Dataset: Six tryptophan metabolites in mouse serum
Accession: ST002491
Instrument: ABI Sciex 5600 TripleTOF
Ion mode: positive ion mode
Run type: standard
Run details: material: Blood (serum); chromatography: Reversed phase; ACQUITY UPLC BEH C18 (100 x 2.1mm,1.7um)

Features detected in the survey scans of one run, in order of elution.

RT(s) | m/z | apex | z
746 | 299.183 | 1.8e2 | -
746 | 353.229 | 1.5e2 | -
746 | 315.176 | 1.1e2 | -
746 | 237.147 | 1.1e2 | -
746 | 214.113 | 8.2e1 | -
746 | 225.148 | 7.2e1 | -
746 | 205.084 | 6.6e1 | -
749 | 590.318 | 1.3e2 | -
749 | 87.935 | 8.8e1 | -
749 | 215.089 | 7.6e1 | -
754 | 323.182 | 2.3e2 | -
754 | 277.178 | 2.2e2 | -
756 | 525.278 | 2.6e2 | -
756 | 867.540 | 2.4e2 | -
756 | 821.621 | 2.1e2 | -
759 | 311.185 | 7.8e2 | -
759 | 566.317 | 3.4e2 | -
759 | 421.261 | 2.5e2 | -
759 | 128.956 | 2.4e2 | -
759 | 281.171 | 2.4e2 | -
759 | 243.884 | 1.9e2 | -
759 | 70.991 | 1.7e2 | -
759 | 311.218 | 1.2e2 | -
762 | 327.007 | 4.8e2 | -
762 | 623.289 | 3.0e2 | -
762 | 221.153 | 2.8e2 | -
764 | 542.320 | 7.5e2 | -
764 | 391.284 | 7.2e2 | 1
764 | 266.173 | 3.2e2 | -
764 | 547.358 | 3.1e2 | -
764 | 759.612 | 2.7e2 | -
764 | 244.190 | 2.0e2 | -
764 | 265.179 | 1.8e2 | -
767 | 892.540 | 5.5e2 | -
767 | 235.169 | 3.9e2 | -
767 | 899.529 | 3.3e2 | -
767 | 371.317 | 3.3e2 | -
767 | 808.009 | 3.2e2 | -
767 | 777.569 | 3.1e2 | -
767 | 351.216 | 2.4e2 | -
